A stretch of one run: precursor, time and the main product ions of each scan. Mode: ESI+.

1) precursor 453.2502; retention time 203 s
72.081; 11 / 101.070; 27 / 118.086; 26 / 145.097; 9 / 155.117; 10 / 171.075; 12 / 173.097; 8 / 173.128; 100 / 174.130; 11 / 182.127; 12 / 183.112; 28 / 189.124; 20 / 200.140; 30 / 201.124; 36 / 211.109; 8 / 228.135; 28 / 272.125; 8 / 311.172; 15 / 312.158; 12 / 329.183; 62 / 330.186; 11 / 428.253; 14

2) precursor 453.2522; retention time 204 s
72.081; 15 / 101.071; 27 / 118.085; 23 / 128.107; 9 / 143.117; 9 / 145.097; 9 / 155.118; 11 / 171.075; 12 / 173.128; 100 / 174.133; 10 / 182.127; 10 / 183.112; 27 / 189.123; 17 / 200.139; 34 / 201.125; 26 / 228.135; 29 / 272.124; 11 / 311.172; 12 / 312.154; 14 / 329.183; 56 / 330.186; 11 / 428.251; 12

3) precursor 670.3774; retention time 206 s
86.095; 6 / 129.102; 6 / 145.052; 5 / 157.135; 23 / 167.080; 5 / 181.096; 7 / 185.127; 10 / 199.181; 6 / 216.097; 6 / 217.082; 11 / 234.109; 11 / 277.192; 5 / 422.269; 11 / 545.296; 5 / 584.318; 7 / 622.033; 100 / 623.037; 32 / 624.032; 9 / 640.354; 14 / 640.861; 6

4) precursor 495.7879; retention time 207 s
84.080; 13 / 86.096; 89 / 119.082; 11 / 129.102; 60 / 157.097; 10 / 183.112; 12 / 185.165; 14 / 187.108; 11 / 199.180; 100 / 200.184; 14 / 202.120; 10 / 204.133; 43 / 212.103; 23 / 227.174; 30 / 230.114; 62 / 260.142; 10 / 311.172; 18 / 313.152; 19 / 331.162; 36 / 335.174; 11 / 430.230; 11 / 436.223; 14

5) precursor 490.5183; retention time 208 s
70.065; 33 / 84.081; 15 / 86.096; 25 / 104.051; 10 / 120.080; 100 / 129.102; 33 / 136.076; 17 / 157.133; 23 / 158.098; 19 / 175.091; 13 / 203.117; 64 / 204.125; 11 / 217.117; 52 / 218.121; 9 / 226.116; 10 / 226.157; 9 / 231.095; 8 / 251.121; 76 / 252.100; 8 / 279.117; 33 / 280.121; 11 / 350.156; 10

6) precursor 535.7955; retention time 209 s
70.065; 20 / 86.096; 62 / 87.055; 23 / 104.053; 33 / 120.064; 20 / 129.103; 35 / 130.050; 27 / 130.067; 25 / 136.040; 18 / 157.134; 20 / 171.114; 20 / 175.090; 97 / 181.097; 20 / 199.106; 17 / 200.057; 18 / 203.086; 100 / 216.098; 36 / 217.082; 64 / 226.157; 23 / 234.107; 24 / 240.170; 16 / 316.169; 19

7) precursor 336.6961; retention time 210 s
70.065; 44 / 110.072; 17 / 112.088; 10 / 115.089; 13 / 116.070; 66 / 120.080; 13 / 127.088; 14 / 154.098; 13 / 155.081; 14 / 169.107; 19 / 174.128; 9 / 185.103; 29 / 197.106; 10 / 217.135; 13 / 239.151; 100 / 240.153; 14 / 242.125; 47 / 256.178; 33 / 283.189; 24 / 284.195; 10 / 285.204; 35 / 313.198; 29

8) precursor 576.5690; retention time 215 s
86.098; 21 / 102.053; 11 / 120.083; 32 / 129.105; 26 / 130.049; 8 / 155.081; 9 / 157.133; 9 / 171.117; 11 / 172.110; 100 / 173.114; 13 / 199.110; 12 / 203.125; 10 / 214.088; 41 / 216.100; 15 / 217.085; 20 / 226.156; 11 / 231.112; 12 / 234.113; 15 / 241.132; 13 / 295.116; 29 / 318.183; 10 / 366.152; 27

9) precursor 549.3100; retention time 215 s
70.066; 11 / 72.082; 10 / 86.098; 10 / 102.057; 8 / 112.088; 7 / 115.087; 100 / 116.090; 10 / 205.100; 7 / 214.156; 7 / 228.139; 7 / 241.086; 8 / 241.133; 19 / 269.130; 14 / 286.157; 12 / 318.185; 6 / 340.192; 7 / 371.241; 6 / 399.243; 7 / 483.262; 9 / 511.256; 11 / 528.286; 31 / 529.286; 11

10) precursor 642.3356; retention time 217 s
70.064; 6 / 72.081; 5 / 86.096; 13 / 87.056; 6 / 127.084; 11 / 129.065; 7 / 129.102; 5 / 155.081; 40 / 187.072; 5 / 204.099; 7 / 256.129; 13 / 284.124; 54 / 285.128; 11 / 301.152; 100 / 302.151; 9 / 318.184; 5 / 399.240; 6 / 400.218; 5 / 483.261; 5 / 511.249; 5 / 528.285; 10 / 640.299; 6

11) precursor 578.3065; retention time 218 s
70.066; 7 / 72.081; 2 / 86.096; 5 / 87.055; 3 / 102.055; 3 / 173.092; 100 / 174.095; 9 / 228.134; 2 / 241.131; 6 / 243.134; 2 / 269.125; 4 / 272.159; 3 / 286.151; 3 / 371.242; 2 / 399.235; 3 / 483.260; 3 / 500.286; 3 / 511.256; 3 / 528.281; 11

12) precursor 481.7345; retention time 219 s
110.071; 20 / 129.099; 11 / 136.074; 9 / 143.116; 6 / 171.077; 7 / 185.165; 8 / 188.068; 10 / 189.088; 13 / 193.121; 100 / 194.125; 10 / 196.134; 6 / 199.108; 8 / 212.127; 13 / 225.097; 6 / 228.132; 6 / 230.139; 13 / 251.121; 7 / 253.141; 74 / 254.144; 13 / 308.170; 7 / 396.196; 8 / 444.215; 17

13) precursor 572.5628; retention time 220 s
86.096; 26 / 120.080; 63 / 129.102; 14 / 130.049; 12 / 157.133; 19 / 158.096; 14 / 171.113; 12 / 199.107; 10 / 200.057; 11 / 203.087; 15 / 203.118; 87 / 204.121; 12 / 216.099; 22 / 217.082; 34 / 226.155; 9 / 234.110; 15 / 251.121; 100 / 252.125; 14 / 279.117; 67 / 280.119; 10 / 350.155; 55 / 351.159; 12

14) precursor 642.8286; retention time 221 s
70.065; 7 / 86.097; 7 / 120.080; 3 / 127.086; 4 / 148.060; 3 / 155.082; 19 / 203.121; 3 / 205.081; 9 / 227.102; 6 / 228.133; 4 / 269.123; 3 / 284.127; 7 / 302.135; 100 / 303.139; 15 / 326.173; 3 / 388.188; 5 / 401.202; 4 / 511.259; 3 / 528.283; 8 / 529.276; 3 / 629.326; 3 / 640.298; 5

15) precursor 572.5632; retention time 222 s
70.066; 12 / 86.096; 30 / 120.080; 67 / 129.102; 17 / 130.050; 12 / 157.134; 17 / 158.097; 14 / 171.113; 12 / 175.089; 11 / 199.108; 11 / 203.089; 14 / 203.118; 88 / 204.122; 11 / 216.099; 21 / 217.083; 36 / 226.155; 12 / 234.109; 13 / 251.122; 100 / 252.125; 17 / 279.117; 66 / 280.121; 11 / 350.155; 48

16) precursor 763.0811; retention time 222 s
86.097; 10 / 120.079; 16 / 199.107; 13 / 203.118; 24 / 216.098; 24 / 217.084; 30 / 234.109; 29 / 251.122; 61 / 252.125; 12 / 279.117; 72 / 280.117; 10 / 329.182; 9 / 350.154; 100 / 351.158; 17 / 426.236; 9 / 435.244; 15 / 463.237; 9 / 545.295; 13 / 640.355; 18 / 739.407; 7 / 757.078; 9 / 757.409; 8

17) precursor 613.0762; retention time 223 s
70.065; 15 / 86.095; 35 / 120.080; 66 / 129.104; 19 / 130.051; 17 / 136.038; 12 / 157.134; 18 / 158.099; 12 / 171.112; 19 / 175.070; 12 / 181.097; 17 / 203.119; 84 / 216.099; 41 / 217.083; 55 / 226.155; 12 / 234.108; 25 / 251.121; 100 / 252.124; 13 / 279.117; 82 / 330.172; 12 / 350.154; 65 / 351.155; 12

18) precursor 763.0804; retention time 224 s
86.099; 8 / 120.079; 15 / 200.056; 8 / 203.118; 33 / 204.119; 9 / 216.097; 19 / 217.083; 29 / 234.111; 31 / 251.122; 57 / 252.127; 13 / 279.118; 59 / 280.119; 10 / 294.180; 8 / 350.155; 100 / 351.155; 14 / 435.244; 13 / 545.294; 15 / 583.817; 9 / 640.358; 10 / 723.392; 8 / 757.065; 10 / 763.083; 15

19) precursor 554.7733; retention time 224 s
70.066; 13 / 129.102; 34 / 146.060; 15 / 159.092; 36 / 183.150; 77 / 188.071; 100 / 189.086; 56 / 205.098; 40 / 211.144; 22 / 217.083; 27 / 249.090; 15 / 315.660; 29 / 318.181; 12 / 338.652; 24 / 347.658; 45 / 396.222; 12 / 414.234; 20 / 415.234; 25 / 428.215; 15 / 438.730; 17 / 529.268; 22 / 547.272; 28

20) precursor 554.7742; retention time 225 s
70.066; 18 / 115.086; 10 / 129.102; 33 / 146.061; 17 / 159.092; 17 / 183.149; 58 / 188.070; 100 / 189.086; 45 / 205.096; 21 / 211.145; 20 / 217.083; 19 / 316.162; 10 / 338.654; 11 / 347.660; 29 / 348.158; 13 / 396.224; 10 / 414.236; 16 / 415.234; 11 / 428.215; 10 / 511.253; 11 / 529.266; 16 / 547.279; 24

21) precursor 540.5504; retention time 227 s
70.066; 13 / 86.096; 48 / 104.052; 13 / 120.081; 83 / 129.102; 40 / 173.129; 21 / 175.092; 12 / 201.123; 13 / 203.085; 16 / 203.116; 35 / 207.113; 72 / 217.120; 100 / 218.122; 11 / 226.154; 13 / 235.109; 40 / 251.122; 31 / 279.117; 25 / 323.209; 13 / 330.179; 22 / 350.155; 15 / 366.149; 24 / 437.189; 16

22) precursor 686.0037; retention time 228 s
110.071; 18 / 120.080; 60 / 129.103; 20 / 136.076; 100 / 137.079; 12 / 199.109; 12 / 223.107; 5 / 225.104; 5 / 227.101; 14 / 240.134; 10 / 283.145; 68 / 284.149; 14 / 311.142; 10 / 321.187; 5 / 355.201; 10 / 442.234; 6 / 570.297; 7 / 576.277; 10 / 577.280; 5 / 582.291; 12 / 582.626; 12 / 582.958; 6

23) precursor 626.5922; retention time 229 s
70.065; 4 / 86.097; 11 / 120.081; 22 / 129.101; 5 / 136.077; 4 / 207.115; 7 / 214.090; 8 / 216.100; 8 / 217.082; 11 / 234.108; 5 / 295.110; 5 / 330.180; 5 / 382.144; 7 / 453.183; 4 / 476.992; 4 / 541.011; 14 / 559.023; 7 / 566.270; 4 / 622.035; 4 / 623.035; 100 / 624.039; 46 / 625.048; 4

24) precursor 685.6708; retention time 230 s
110.071; 30 / 120.080; 65 / 121.083; 6 / 129.101; 19 / 136.076; 100 / 137.077; 11 / 143.117; 5 / 199.108; 16 / 216.099; 6 / 225.099; 7 / 227.104; 17 / 240.135; 11 / 283.145; 67 / 284.149; 14 / 311.142; 11 / 355.196; 9 / 442.230; 6 / 570.288; 8 / 576.287; 10 / 582.293; 12 / 582.626; 11 / 669.359; 8

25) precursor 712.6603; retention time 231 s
70.066; 9 / 102.055; 11 / 110.072; 15 / 120.081; 67 / 121.084; 9 / 129.102; 26 / 136.076; 100 / 137.075; 10 / 199.108; 19 / 227.103; 20 / 240.135; 7 / 283.146; 75 / 284.149; 15 / 311.143; 8 / 321.185; 9 / 355.195; 12 / 442.236; 8 / 558.271; 19 / 570.299; 7 / 608.942; 12 / 609.285; 11 / 669.362; 9

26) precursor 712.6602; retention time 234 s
86.097; 8 / 110.072; 25 / 120.080; 69 / 129.102; 18 / 136.076; 97 / 137.078; 16 / 199.108; 15 / 217.083; 10 / 230.112; 10 / 240.138; 12 / 283.145; 100 / 284.149; 18 / 311.137; 14 / 321.187; 13 / 355.200; 11 / 558.274; 21 / 559.269; 7 / 608.954; 20 / 609.281; 12 / 709.862; 27 / 710.373; 22 / 710.890; 12

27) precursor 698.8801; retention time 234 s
86.097; 14 / 102.058; 6 / 155.082; 35 / 197.129; 6 / 215.139; 6 / 228.136; 6 / 243.134; 7 / 256.129; 21 / 284.125; 100 / 285.125; 17 / 369.216; 22 / 370.221; 9 / 385.709; 7 / 397.210; 35 / 398.217; 7 / 414.236; 47 / 415.240; 11 / 442.732; 6 / 492.262; 10 / 633.813; 7 / 657.320; 16 / 658.325; 7

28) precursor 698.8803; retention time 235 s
86.096; 17 / 120.080; 16 / 129.103; 12 / 155.081; 22 / 156.083; 9 / 215.136; 8 / 226.121; 8 / 243.137; 9 / 251.125; 8 / 256.132; 19 / 279.123; 8 / 284.125; 100 / 285.128; 18 / 350.159; 9 / 366.149; 8 / 369.217; 15 / 397.212; 28 / 414.239; 47 / 415.241; 9 / 528.279; 8 / 657.321; 16 / 658.315; 8

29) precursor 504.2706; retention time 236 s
70.066; 14 / 115.088; 11 / 120.081; 28 / 129.102; 36 / 136.074; 9 / 143.119; 7 / 167.082; 7 / 171.115; 8 / 175.119; 9 / 186.127; 11 / 199.111; 24 / 201.128; 11 / 217.135; 39 / 226.155; 9 / 227.103; 28 / 234.143; 13 / 240.134; 7 / 245.130; 15 / 255.066; 100 / 256.071; 14 / 297.150; 9 / 326.172; 11

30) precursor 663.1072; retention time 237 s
86.097; 76 / 120.081; 100 / 171.111; 21 / 173.129; 28 / 181.098; 24 / 199.109; 24 / 200.056; 24 / 201.124; 30 / 203.086; 22 / 207.113; 30 / 216.099; 58 / 217.082; 71 / 234.109; 55 / 235.109; 47 / 251.123; 35 / 279.118; 47 / 330.182; 36 / 348.194; 25 / 350.155; 48 / 366.150; 33 / 437.187; 46 / 622.033; 35

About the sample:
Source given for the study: food metagenome
MS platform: maXis
Material: food
Method: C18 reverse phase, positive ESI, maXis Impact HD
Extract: ethanol-water
Study: GFOP - Food - Plate1-26;28
Accession: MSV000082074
